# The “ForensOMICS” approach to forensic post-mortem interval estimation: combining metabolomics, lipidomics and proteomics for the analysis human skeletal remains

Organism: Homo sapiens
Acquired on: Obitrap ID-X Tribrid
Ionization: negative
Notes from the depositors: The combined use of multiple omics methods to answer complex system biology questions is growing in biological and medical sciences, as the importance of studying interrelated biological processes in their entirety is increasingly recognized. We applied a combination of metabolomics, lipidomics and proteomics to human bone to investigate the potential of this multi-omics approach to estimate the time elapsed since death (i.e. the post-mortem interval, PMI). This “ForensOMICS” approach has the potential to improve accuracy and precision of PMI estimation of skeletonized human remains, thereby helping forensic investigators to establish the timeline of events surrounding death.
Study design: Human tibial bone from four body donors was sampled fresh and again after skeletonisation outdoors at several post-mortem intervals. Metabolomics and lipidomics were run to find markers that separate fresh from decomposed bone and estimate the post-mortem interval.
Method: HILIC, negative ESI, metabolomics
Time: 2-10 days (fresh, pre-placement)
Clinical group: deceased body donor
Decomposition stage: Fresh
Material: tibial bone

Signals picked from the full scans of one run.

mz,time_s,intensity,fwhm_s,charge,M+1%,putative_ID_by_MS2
957.736,602,1.9e6,10,1,63,
706.633,602,8.8e5,5,1,47,C44H84NO5-
947.707,602,3.5e5,11,1,92,
696.604,602,2.5e5,5,-,-,
1019.809,603,2.4e5,13,1,68,
694.632,605,1.3e6,5,1,44,
684.604,605,2.7e5,5,-,-,
685.607,606,1.6e5,7,-,-,
668.618,607,8.8e5,5,1,55,C41H82NO5-
658.589,608,2.3e5,5,1,47,
712.643,609,3.1e5,6,1,50,C43H86NO6-
664.623,612,4.5e5,5,1,46,
710.628,612,3.3e5,5,1,53,C43H84NO6-
680.617,612,7.4e6,4,1,49,C42H82NO5-
697.607,612,8.1e5,5,1,52,
748.604,612,3.7e5,5,1,50,C43H83NNaO7-
794.594,612,2.0e5,4,-,-,
670.589,613,2.4e6,4,1,46,
887.719,613,1.9e5,5,1,56,SM 44:1;O2; C49H99N2O6P [M+HCOO]-
981.735,617,2.5e5,28,1,71,
369.239,617,1.5e5,27,-,-,
676.622,619,1.6e5,5,1,53,
682.633,624,1.9e5,4,1,43,C42H84NO5-
720.649,624,8.7e5,4,1,49,
764.576,624,8.0e5,96,1,42,
923.708,624,5.5e5,8,1,65,
405.266,624,4.3e5,47,-,-,
710.620,624,2.0e5,3,-,-,
755.460,624,1.6e5,71,-,-,
933.736,625,2.4e6,9,1,60,
949.723,625,6.0e5,9,1,84,
652.623,625,2.3e5,4,1,43,
976.742,625,2.1e5,8,1,52,
959.752,625,3.4e6,10,1,67,
983.751,627,4.7e5,15,1,64,
678.639,628,4.3e6,5,1,46,
668.610,628,2.0e5,6,1,56,
694.633,628,3.6e7,5,1,48,C43H84NO5-
684.605,628,4.7e6,5,1,47,
762.620,628,1.6e6,5,1,48,C44H85NNaO7-
711.623,628,1.5e6,5,1,46,
808.612,628,5.6e5,5,1,52,
733.644,628,2.4e5,5,1,48,
830.607,628,2.2e5,4,1,35,
824.591,628,1.7e5,5,1,65,
788.641,628,1.5e5,5,1,47,
805.620,629,1.6e6,131,1,63,
763.574,629,1.4e6,88,-,-,
836.615,629,4.8e5,149,1,48,
648.626,629,2.2e5,5,1,49,
1009.766,629,1.6e5,12,1,81,
677.549,633,2.1e5,4,1,55,
907.717,634,2.1e5,20,1,55,
943.757,634,1.5e5,9,1,52,
708.649,637,1.0e6,5,1,48,C43H85NO3 [M+HCOO]-
696.649,639,9.0e5,5,1,48,C43H86NO5-
686.620,640,2.6e5,5,1,50,
985.764,640,2.3e5,29,-,-,
831.561,640,2.1e5,31,1,58,
874.611,640,1.4e5,56,-,-,
698.620,644,4.0e5,5,1,48,
987.782,649,2.2e5,23,1,68,
755.544,649,1.5e5,42,-,-,
952.742,649,1.4e5,14,-,-,
961.767,650,5.7e5,10,1,67,
753.545,652,2.9e5,43,1,60,
951.738,652,2.0e5,12,-,-,
680.654,656,3.8e5,4,1,48,
508.874,658,1.6e5,135,-,-,
722.664,659,6.9e5,5,1,50,C44H87NO3 [M+HCOO]-
712.635,659,3.5e5,5,1,50,
384.933,660,2.4e5,160,-,-,
520.908,668,1.7e5,133,-,-,
481.329,671,2.1e5,55,-,-,
873.607,672,2.3e5,54,-,-,
796.594,673,2.7e5,54,-,-,
797.591,679,2.4e5,53,-,-,
582.878,679,1.9e5,133,-,-,
795.592,681,4.3e5,51,-,-,
846.752,681,1.9e5,6,1,69,
367.242,682,5.4e5,80,1,23,
822.752,694,1.5e5,5,1,60,
848.767,695,3.5e5,5,1,61,
368.888,701,1.5e5,113,-,-,
835.613,702,6.1e5,150,-,-,
868.633,703,1.7e5,19,-,-,
576.861,703,1.5e5,132,-,-,
369.239,704,1.9e5,81,1,25,
867.631,706,2.4e5,19,-,-,
514.891,711,2.8e5,134,-,-,
452.921,712,2.2e5,160,-,-,
446.904,713,3.1e5,159,-,-,
520.908,729,1.5e5,19,-,-,
504.862,730,1.5e5,19,1,11,
867.631,734,2.1e5,15,-,-,
481.329,735,1.5e5,16,1,38,
868.633,736,1.5e5,15,-,-,
582.878,737,1.9e5,18,-,-,
405.266,744,5.4e5,10,-,-,
384.933,751,2.2e5,22,-,-,
452.921,751,2.1e5,21,-,-,
508.874,753,1.4e5,20,1,11,
877.659,759,1.4e6,171,1,71,
880.662,759,2.0e5,113,-,-,
582.878,759,1.8e5,19,1,15,
367.242,763,5.8e5,17,1,21,
867.631,764,2.7e5,15,1,71,
481.329,764,1.8e5,15,-,-,
909.677,764,1.5e5,11,1,80,
514.891,767,2.6e5,20,1,11,
446.904,767,3.1e5,21,-,-,
368.888,767,1.5e5,20,-,-,
405.266,772,5.0e5,9,1,25,
879.661,781,5.1e5,174,-,-,
869.630,781,1.6e5,14,1,56,
867.630,784,2.5e5,14,1,74,
977.757,793,1.5e5,17,-,-,
909.677,794,1.9e5,18,1,78,
919.706,812,1.1e6,51,1,80,
909.677,816,2.2e5,26,1,81,
922.709,816,1.8e5,54,-,-,
911.677,822,1.4e5,26,1,60,
977.758,833,1.7e5,60,-,-,
987.786,836,2.5e5,61,1,70,
